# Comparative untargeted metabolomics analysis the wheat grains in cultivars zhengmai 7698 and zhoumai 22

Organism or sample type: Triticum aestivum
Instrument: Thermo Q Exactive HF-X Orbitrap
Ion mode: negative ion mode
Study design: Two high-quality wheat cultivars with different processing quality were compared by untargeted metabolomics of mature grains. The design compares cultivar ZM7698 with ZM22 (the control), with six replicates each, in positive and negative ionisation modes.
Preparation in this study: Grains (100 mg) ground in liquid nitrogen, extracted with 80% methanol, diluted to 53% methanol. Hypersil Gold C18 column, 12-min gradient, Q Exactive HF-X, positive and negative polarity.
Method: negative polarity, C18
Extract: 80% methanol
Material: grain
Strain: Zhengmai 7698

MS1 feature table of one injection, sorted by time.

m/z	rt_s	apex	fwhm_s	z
277.1445	496	2.6e6	5	1
345.1318	496	1.2e6	5	-
306.9191	497	3.4e6	139	-
718.8561	497	2.7e6	93	1
374.9066	497	2.3e6	134	-
578.8690	497	1.7e6	87	-
647.3290	497	1.3e6	6	1
279.1634	498	3.8e6	5	1
238.9314	498	2.2e6	150	-
568.9641	498	1.7e6	4	-
339.2539	498	1.6e6	4	-
601.3230	498	1.5e6	5	1
593.2734	499	1.9e6	6	1
313.2385	499	1.4e6	13	-
699.1513	500	1.2e6	5	-
319.2252	500	1.1e6	6	-
317.2097	500	1.1e6	6	-
569.1933	500	7.2e6	5	1
637.1809	500	4.3e6	5	1
363.2153	500	4.1e6	8	1
705.1685	500	3.2e6	5	1
617.4762	500	2.6e6	3	1
773.1560	500	2.4e6	5	1
355.2019	500	2.3e6	4	-
427.2012	500	2.2e6	5	1
381.1956	500	2.1e6	5	1
130.9431	500	1.6e6	114	-
631.1641	500	1.5e6	4	-
685.4644	500	1.2e6	3	-
495.1891	501	1.8e6	5	1
559.3123	501	3.9e6	4	1
841.1433	501	1.6e6	5	1
563.1764	501	1.4e6	5	-
431.2028	501	1.1e6	8	-
909.1306	501	1.1e6	5	-
377.1614	502	7.4e6	5	1
297.2593	502	1.8e6	4	-
513.1361	502	1.5e6	5	-
445.1488	502	1.5e6	5	-
595.2904	502	1.2e6	13	1
308.9157	502	1.1e6	130	-
146.9966	504	2.8e6	161	-
786.8434	504	1.7e6	65	-
582.8809	505	5.9e6	121	-
650.8686	505	4.2e6	105	1
158.9777	505	4.0e6	178	-
811.3977	505	2.1e6	9	1
765.3918	505	2.1e6	10	1
512.2990	505	1.3e6	4	-
455.3166	505	1.3e6	6	1
527.2859	505	1.3e6	5	-
505.2573	505	4.2e6	5	1
342.2647	505	2.6e6	5	1
442.8940	505	2.0e6	121	-
294.9533	505	1.5e6	144	-
379.1559	506	2.7e6	8	1
424.2470	507	2.3e6	5	1
577.2690	507	1.9e6	5	1
269.2122	507	6.8e6	5	1
502.2941	507	4.0e6	5	1
337.1995	507	3.1e6	5	1
630.3028	507	1.7e6	5	1
518.2524	508	4.9e6	5	1
224.0269	508	2.2e6	5	-
540.2344	508	1.8e6	5	1
608.2224	508	1.1e6	5	1
165.0400	508	6.8e6	5	-
149.0085	508	3.2e6	5	-
347.1509	508	2.3e6	4	1
225.0248	508	1.9e6	4	-
240.0584	508	1.1e6	4	-
542.2502	509	7.1e6	5	1
649.3444	509	2.6e6	5	1
610.2376	509	2.2e6	5	1
678.2253	509	1.9e6	5	1
746.2130	509	1.1e6	5	-
761.4980	510	1.4e6	21	-
463.2830	511	3.3e6	5	-
397.1349	511	5.2e6	5	1
415.1460	511	1.9e6	5	1
745.3639	511	1.8e6	4	1
371.2590	511	1.8e6	4	1
277.2172	512	8.3e6	6	1
859.3561	512	3.6e6	4	1
339.2150	512	3.1e6	5	1
524.2992	512	2.4e6	6	1
513.3066	512	2.2e6	5	1
713.3529	512	1.5e6	4	1
299.2590	513	7.4e6	12	1
484.3056	513	1.9e6	10	1
313.2384	513	1.9e6	6	1
464.2778	513	1.1e6	5	-
743.0707	513	1.0e6	6	-
267.1577	513	1.9e6	4	-
329.1282	513	1.2e6	5	-
607.0953	513	1.2e6	5	-
199.1697	513	1.2e6	4	-
275.1688	513	1.0e6	9	-
367.2465	514	2.3e6	12	1
431.2202	514	1.6e6	5	1
471.1199	514	1.4e6	4	-
386.9397	514	1.1e6	89	-
593.2734	514	5.5e6	5	1
243.1963	514	2.9e6	4	-
487.2905	514	1.0e6	4	-
421.1879	515	4.4e6	5	1
453.9262	517	2.5e6	89	-
510.8814	517	1.9e6	62	-
455.2417	517	1.6e6	5	1
293.2123	518	1.7e6	5	1
112.9813	518	1.0e6	4	-
452.2782	519	7.2e6	5	1
648.2747	519	1.2e6	5	-
573.2446	520	2.6e6	5	1
580.2871	520	1.6e6	6	1
1038.2272	520	1.0e6	6	-
698.2902	520	5.5e6	5	1
766.2775	520	3.5e6	6	1
805.4854	520	2.1e6	60	-
970.2397	520	1.4e6	5	1
814.4937	520	1.1e6	30	-
249.1493	521	7.0e6	5	1
800.5453	521	4.4e6	25	-
529.3014	521	4.0e6	5	1
666.0601	521	2.6e6	8	1
834.2652	521	2.2e6	6	1
902.2526	521	2.2e6	5	1
767.4873	521	2.0e6	34	-
597.2881	521	1.3e6	4	-
872.5641	521	1.1e6	24	-
1240.6963	521	2.0e6	4	1
327.2538	521	1.7e6	8	1
415.1455	522	7.6e6	5	1
745.3634	522	7.0e6	5	1
713.3525	522	6.2e6	4	1
813.3506	522	3.8e6	5	1
311.2591	522	2.4e6	12	1
881.3375	522	2.3e6	5	1
1355.7553	522	1.9e6	3	1
568.3060	522	1.5e6	9	-
949.3245	522	1.5e6	5	1
112.9871	522	1.0e6	9	-
927.3433	523	2.6e6	5	1
995.3302	523	1.2e6	5	1
804.5763	523	7.8e6	37	-
802.5604	523	4.1e6	38	1
801.5485	523	2.2e6	23	-
465.2137	523	2.0e6	6	-
538.3148	523	1.2e6	9	-
769.5576	524	3.9e6	36	-
337.1995	524	3.7e6	5	1
461.2636	524	3.1e6	4	1
813.4908	524	2.1e6	32	-
744.5554	524	1.9e6	34	1
407.2915	524	1.0e6	4	-
450.2625	524	2.6e6	8	1
837.4896	524	1.4e6	39	1
431.2202	525	8.1e6	6	1
499.2080	525	1.4e6	6	-
550.3152	526	1.4e6	5	1
341.1088	526	2.5e6	5	-
610.2380	526	1.7e6	5	1
487.2861	526	1.2e6	9	1
612.2533	527	7.7e6	5	1
680.2408	527	5.8e6	5	1
805.5797	527	3.7e6	34	1
748.2281	527	3.5e6	5	1
542.2501	527	2.7e6	5	-
747.5095	527	2.0e6	104	-
816.2159	527	2.0e6	5	1
831.5857	527	1.3e6	32	-
299.2590	527	6.9e6	5	1
271.2278	527	6.5e6	4	1
339.2150	527	2.1e6	4	-
367.2465	527	2.0e6	4	-
717.3316	527	1.8e6	6	1
884.2034	527	1.6e6	5	1
509.2399	527	1.3e6	5	-
399.3477	528	1.6e6	17	-
317.9511	528	3.5e6	142	-
295.2277	529	2.8e6	5	1
387.2905	529	1.9e6	8	-
771.5092	529	1.5e6	58	-
408.2754	529	1.4e6	5	-
297.2434	530	7.7e6	5	1
830.5828	530	5.9e6	44	-
959.5948	530	4.4e6	23	1
964.5492	530	2.7e6	36	1
897.5668	530	2.7e6	37	1
490.2935	530	2.7e6	5	-
365.2307	530	2.6e6	4	1
385.9387	530	2.5e6	134	-
534.3024	530	1.7e6	10	1
686.4770	530	1.2e6	24	-
363.2152	530	1.1e6	4	-
485.2788	530	4.0e6	5	1
913.5899	530	2.3e6	24	1
112.9813	530	1.5e6	7	-
646.8567	530	1.3e6	63	-
562.8986	530	1.1e6	57	-
